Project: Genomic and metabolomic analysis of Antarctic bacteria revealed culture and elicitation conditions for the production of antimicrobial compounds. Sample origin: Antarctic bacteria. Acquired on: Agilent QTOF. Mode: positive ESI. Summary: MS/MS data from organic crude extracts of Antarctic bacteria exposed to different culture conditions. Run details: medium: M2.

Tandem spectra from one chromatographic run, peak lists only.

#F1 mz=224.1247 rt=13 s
Peak m/z | RA
50.0143 | 21
51.0223 | 100
51.9390 | 17
56.9621 | 5
58.0615 | 6
60.9825 | 32
65.0372 | 39
77.0354 | 29
84.9382 | 7
91.0515 | 73
139.0476 | 11
202.8221 | 15

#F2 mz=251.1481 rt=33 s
Peak m/z | RA
54.0264 | 50
56.0426 | 100
66.0243 | 28
77.0015 | 19
77.0284 | 17
81.0335 | 86
82.0414 | 63
83.0491 | 70
84.0523 | 34
91.0410 | 16
92.0107 | 21
93.0326 | 52
94.0156 | 20
106.0252 | 15

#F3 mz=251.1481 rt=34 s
Peak m/z | RA
52.0138 | 17
54.0266 | 32
55.0338 | 22
55.9284 | 30
55.9748 | 36
56.0421 | 100
66.0266 | 24
68.0393 | 39
77.0298 | 20
81.0349 | 73
82.0400 | 17
83.0491 | 63
93.0336 | 51
119.0598 | 16

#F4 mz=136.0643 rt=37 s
Peak m/z | RA
50.0129 | 27
51.0198 | 90
53.0110 | 29
53.9943 | 15
54.0320 | 51
55.9323 | 100
63.0184 | 26
65.0106 | 24
65.0375 | 21
66.0427 | 21
67.0387 | 41
68.0456 | 37
93.0494 | 17
94.0620 | 15

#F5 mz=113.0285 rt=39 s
Peak m/z | RA
51.0192 | 19
52.0148 | 66
52.0240 | 85
53.0376 | 5
56.0155 | 4
56.9840 | 78
58.9953 | 100
59.9276 | 52
62.0147 | 25
70.9962 | 23
72.9381 | 10

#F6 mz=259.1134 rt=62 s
Peak m/z | RA
53.0394 | 35
57.0195 | 19
77.0398 | 23
78.0447 | 23
89.0363 | 34
91.0519 | 100
93.0285 | 33
102.0344 | 28
118.0474 | 29
120.0829 | 31
127.0522 | 26
130.0645 | 61
133.0657 | 21
141.0555 | 28

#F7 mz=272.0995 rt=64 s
Peak m/z | RA
58.0578 | 23
66.9956 | 29
77.0313 | 55
105.0219 | 31
115.0418 | 100
127.0369 | 25
130.0461 | 27
140.0354 | 39
143.0428 | 33
149.0493 | 20
156.0224 | 29
181.0527 | 21
205.0465 | 27
206.0584 | 27

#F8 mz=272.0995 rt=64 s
Peak m/z | RA
54.0258 | 44
65.0296 | 79
66.0439 | 39
77.0291 | 89
105.0521 | 38
108.0387 | 34
113.0223 | 51
115.0373 | 100
132.0496 | 39
140.0390 | 51
141.0355 | 98
153.0364 | 45
167.0388 | 45
181.0591 | 44

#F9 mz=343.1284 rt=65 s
Peak m/z | RA
53.0323 | 43
70.0577 | 37
78.0296 | 48
79.0114 | 31
92.0420 | 31
93.0364 | 41
93.0604 | 60
120.0329 | 69
121.0351 | 39
134.0450 | 63
135.0815 | 45
148.0696 | 34
169.0564 | 100
207.0622 | 73

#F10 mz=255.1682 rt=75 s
Peak m/z | RA
53.0310 | 19
54.0275 | 14
55.0473 | 13
56.0422 | 25
68.0403 | 24
70.0170 | 14
70.0566 | 100
71.0566 | 12
74.0484 | 23
77.0272 | 43
79.0449 | 14
102.0208 | 17
103.0453 | 15
167.0401 | 16

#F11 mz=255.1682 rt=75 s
Peak m/z | RA
55.0489 | 17
56.0420 | 29
57.0450 | 11
63.0155 | 12
68.0437 | 17
70.0569 | 100
77.0301 | 9
79.0442 | 11
115.0374 | 12
121.0595 | 9
127.0458 | 9
146.0617 | 8
152.0430 | 8
156.0350 | 14

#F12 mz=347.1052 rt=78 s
Peak m/z | RA
67.0499 | 37
92.0379 | 56
93.0338 | 19
102.0328 | 38
103.0406 | 46
113.9979 | 44
116.9944 | 30
130.0455 | 100
140.9583 | 54
145.0592 | 58
176.0020 | 35
183.0539 | 19
223.9946 | 39
233.0698 | 37

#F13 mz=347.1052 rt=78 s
Peak m/z | RA
55.0531 | 38
77.0369 | 22
85.0373 | 17
91.0517 | 31
102.0439 | 17
103.0492 | 23
105.0000 | 21
108.0438 | 24
109.0741 | 23
128.0487 | 20
130.0643 | 100
147.0532 | 19
167.0386 | 26
256.0719 | 18

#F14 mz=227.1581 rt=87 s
Peak m/z | RA
53.0304 | 29
65.0296 | 41
69.0472 | 17
75.0142 | 19
77.0289 | 34
80.0383 | 19
90.0322 | 29
91.0415 | 100
93.0478 | 21
94.0543 | 16
109.0606 | 17
117.0373 | 17
127.0452 | 16
128.0278 | 16

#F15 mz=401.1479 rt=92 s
Peak m/z | RA
118.0676 | 80
130.0619 | 100
131.0717 | 41
143.0650 | 61
144.0456 | 39
164.0869 | 55
169.0727 | 56
174.0907 | 37
181.0790 | 36
182.0717 | 40
204.0732 | 37
225.1351 | 50
263.1445 | 96
288.0151 | 44

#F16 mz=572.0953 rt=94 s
Peak m/z | RA
91.0521 | 29
96.0530 | 100
96.0776 | 15
98.0537 | 25
109.0696 | 14
139.0804 | 60
149.0395 | 14
153.0448 | 18
187.0088 | 19
267.1198 | 20
293.0568 | 13
332.2123 | 23
356.1199 | 13
394.2090 | 18

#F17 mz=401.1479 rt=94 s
Peak m/z | RA
67.0392 | 53
70.0629 | 66
77.0373 | 76
94.0348 | 98
94.0626 | 96
136.0271 | 56
140.0454 | 53
166.0649 | 100
167.0605 | 79
196.0908 | 55
197.0794 | 91
208.0679 | 59
242.0501 | 78
285.0056 | 54

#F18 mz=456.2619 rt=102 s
Peak m/z | RA
80.0635 | 20
107.0802 | 80
130.0892 | 29
192.1139 | 20
204.1187 | 100
205.1259 | 57
219.1314 | 23
293.1671 | 24
295.1767 | 24
296.1851 | 21
308.1782 | 21
310.1946 | 27
311.1970 | 21
312.2054 | 25

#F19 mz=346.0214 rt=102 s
Peak m/z | RA
59.0067 | 45
79.0690 | 48
118.0840 | 41
136.0495 | 67
137.0519 | 39
148.0517 | 75
149.0556 | 41
150.0673 | 44
165.0555 | 57
167.0186 | 67
168.0275 | 100
178.0668 | 52
181.0323 | 54
196.0275 | 66

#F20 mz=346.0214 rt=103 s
Peak m/z | RA
77.0496 | 38
121.0277 | 34
123.0404 | 42
136.0455 | 100
137.0527 | 48
148.0484 | 40
149.0518 | 55
163.0724 | 53
165.0507 | 60
168.0215 | 55
169.0252 | 55
178.0620 | 38
179.0660 | 42
196.0243 | 55

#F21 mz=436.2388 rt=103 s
Peak m/z | RA
53.0485 | 57
57.0572 | 59
68.0596 | 65
81.0853 | 54
86.1112 | 70
88.0367 | 100
110.0784 | 54
146.0820 | 59
157.1118 | 78
162.0287 | 59
180.1129 | 56
230.0590 | 69
235.1190 | 61
370.3089 | 54

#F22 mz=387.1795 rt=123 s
Peak m/z | RA
51.0169 | 3
53.0317 | 3
65.0299 | 7
77.0296 | 56
78.0314 | 5
79.0451 | 57
80.0486 | 2
91.0441 | 7
103.0414 | 22
104.0420 | 4
105.0579 | 100
106.0601 | 8

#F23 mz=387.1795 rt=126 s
Peak m/z | RA
51.0160 | 7
65.0309 | 3
77.0296 | 50
78.0302 | 3
79.0450 | 54
80.0460 | 4
91.0436 | 6
93.0580 | 2
103.0419 | 20
105.0580 | 100
106.0600 | 12
136.0400 | 3

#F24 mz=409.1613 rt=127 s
Peak m/z | RA
92.0363 | 53
93.0549 | 67
95.0709 | 69
107.0447 | 49
146.0399 | 41
165.0484 | 94
167.0519 | 42
168.0608 | 100
181.0550 | 55
185.0821 | 45
235.0934 | 68
236.9946 | 43
254.0419 | 42
270.1030 | 88

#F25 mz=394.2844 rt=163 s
Peak m/z | RA
55.0483 | 79
65.0312 | 19
83.0759 | 16
92.0395 | 33
93.0481 | 100
107.0484 | 89
120.0666 | 31
134.0338 | 32
135.0364 | 15
156.0604 | 16
166.0469 | 19
167.0556 | 23
183.0721 | 70
184.0798 | 74

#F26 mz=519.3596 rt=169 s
Peak m/z | RA
57.0677 | 13
91.0532 | 7
117.0563 | 6
118.0641 | 26
130.0638 | 9
132.0799 | 84
133.0812 | 8
144.0789 | 23
145.0880 | 19
146.0922 | 9
158.0950 | 16
159.1014 | 16
174.1258 | 100
175.1304 | 21

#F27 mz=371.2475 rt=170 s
Peak m/z | RA
91.0542 | 2
156.0800 | 3
157.0906 | 14
158.0953 | 8
182.0928 | 3
184.1095 | 13
185.1119 | 7
324.1575 | 3
325.1680 | 7
339.1852 | 100
340.1869 | 30
341.1873 | 4

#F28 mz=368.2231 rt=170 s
Peak m/z | RA
65.0381 | 77
92.0478 | 82
106.0641 | 31
165.0667 | 93
180.0792 | 55
204.0783 | 38
206.0856 | 32
207.0988 | 41
217.0872 | 79
218.0920 | 100
220.1040 | 36
233.1054 | 39
295.1171 | 53
339.1821 | 49

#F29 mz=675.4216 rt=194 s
Peak m/z | RA
69.0369 | 44
83.0435 | 25
85.0244 | 22
85.0976 | 21
107.0892 | 24
119.0528 | 24
119.0852 | 100
133.0985 | 9
135.1128 | 34
174.1293 | 22
261.1362 | 21
331.1480 | 21
444.1677 | 11
478.1866 | 30

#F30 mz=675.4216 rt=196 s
Peak m/z | RA
55.0525 | 34
65.0378 | 42
69.0331 | 23
85.0269 | 31
118.0609 | 78
119.0463 | 46
119.0915 | 35
121.0699 | 50
133.1106 | 27
135.0970 | 36
147.0761 | 38
174.1265 | 100
267.0175 | 50
331.1722 | 48

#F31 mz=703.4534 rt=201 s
Peak m/z | RA
57.0307 | 100
70.0621 | 56
83.0469 | 59
85.0269 | 62
109.0971 | 44
119.0839 | 42
135.0804 | 35
174.1227 | 52
174.1372 | 62
249.1281 | 43
285.1118 | 53
381.2271 | 47
412.2732 | 38
703.4598 | 38
